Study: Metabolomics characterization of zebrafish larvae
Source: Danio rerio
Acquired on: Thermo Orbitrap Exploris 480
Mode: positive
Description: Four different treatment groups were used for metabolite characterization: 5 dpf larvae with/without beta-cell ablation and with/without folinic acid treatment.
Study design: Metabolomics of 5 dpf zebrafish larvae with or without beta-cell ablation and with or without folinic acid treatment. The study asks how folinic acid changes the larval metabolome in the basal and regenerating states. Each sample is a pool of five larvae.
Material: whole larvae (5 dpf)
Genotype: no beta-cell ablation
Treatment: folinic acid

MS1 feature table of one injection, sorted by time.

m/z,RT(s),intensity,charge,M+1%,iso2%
204.134,638,2.1e5,1,10,-
104.107,638,1.9e5,-,-,-
84.081,638,1.8e5,-,-,-
90.095,638,1.7e5,-,-,-
116.071,638,1.6e5,-,-,-
94.111,638,1.0e5,-,-,-
200.185,638,9.5e4,-,-,-
99.092,638,7.6e4,-,-,-
154.130,638,7.0e4,-,-,-
89.107,639,6.2e5,1,6,-
102.091,639,1.8e5,-,-,-
108.105,639,1.4e5,-,-,-
114.066,640,4.9e5,-,-,-
190.144,640,7.4e4,-,-,-
100.112,641,1.8e5,-,-,-
274.013,642,2.3e5,-,-,-
76.088,643,9.5e4,-,-,-
97.040,644,9.7e4,-,-,-
255.098,644,7.4e4,-,-,-
81.045,644,6.3e5,-,-,-
198.087,646,3.1e5,-,-,-
184.124,646,2.0e5,-,-,-
325.161,646,1.1e5,1,19,-
176.116,646,9.4e4,-,-,-
127.098,646,8.2e4,-,-,-
252.144,646,7.3e4,-,-,-
272.018,646,5.6e5,-,-,-
140.002,646,4.1e5,-,-,-
197.101,646,1.1e5,-,-,-
138.105,646,7.6e4,-,-,-
130.098,647,3.8e5,1,5,-
74.096,648,2.5e5,-,-,-
172.153,648,1.3e5,-,-,-
81.045,649,6.4e5,-,-,-
199.200,649,1.9e5,-,-,-
508.003,649,1.8e5,-,-,-
186.058,649,9.1e4,-,-,-
182.173,650,3.3e5,-,-,-
198.190,650,3.2e5,-,-,-
181.170,650,7.9e4,-,-,-
189.173,651,7.5e4,-,-,-
82.053,651,1.6e5,-,-,-
114.066,653,4.9e5,-,-,-
74.096,655,2.5e5,-,-,-
72.081,656,6.9e5,-,-,-
89.107,658,5.9e5,-,-,-
100.112,658,2.0e5,-,-,-
72.081,658,6.2e5,-,-,-
88.076,658,2.9e5,-,-,-
74.096,658,2.6e5,-,-,-
155.154,658,1.2e5,-,-,-
72.081,662,6.3e5,-,-,-
74.096,662,2.5e5,-,-,-
114.066,663,4.7e5,-,-,-
104.992,663,1.9e5,-,-,-
268.104,663,1.2e5,-,-,-
81.045,664,6.7e5,-,-,-
89.107,664,5.6e5,-,-,-
252.109,664,1.1e5,-,-,-
82.053,666,1.6e5,-,-,-
104.992,668,1.8e5,-,-,-
72.081,672,5.7e5,-,-,-
89.107,672,5.4e5,-,-,-
81.045,673,6.4e5,-,-,-
169.170,674,1.3e5,-,-,-
114.066,675,4.4e5,-,-,-
104.992,675,1.9e5,-,-,-
74.096,677,2.8e5,1,6,-
80.037,677,9.9e4,-,-,-
114.066,679,4.7e5,-,-,-
89.107,683,4.7e5,-,-,-
144.982,684,1.8e5,-,-,-
194.118,685,2.9e5,-,-,-
136.062,693,2.4e5,-,-,-
146.980,698,9.6e4,-,-,-
152.118,700,1.8e5,1,12,-
100.112,706,2.0e5,-,-,-
246.206,726,7.1e5,1,14,-
178.123,726,1.1e5,-,-,-
264.217,730,1.4e5,1,13,-
170.129,730,1.0e5,-,-,-
104.992,730,2.3e5,-,-,-
146.165,730,1.4e5,-,-,-
176.139,732,2.5e5,-,-,-
182.032,742,8.9e4,-,-,-
104.992,748,2.4e5,-,-,-
199.039,750,2.5e5,1,8,-
199.001,750,1.1e5,-,-,-
158.012,755,5.5e5,-,-,-
195.977,755,1.2e5,-,-,-
180.979,756,1.2e5,-,-,-
176.023,757,9.0e4,-,-,-
200.023,758,3.8e5,-,-,-
203.086,761,3.1e5,-,-,-
218.943,761,8.9e4,-,-,-
112.051,762,7.3e4,-,-,-
268.999,768,2.3e5,1,8,-
186.995,768,2.0e5,-,-,-
284.972,768,1.9e5,-,-,-
202.969,768,1.3e5,-,-,-
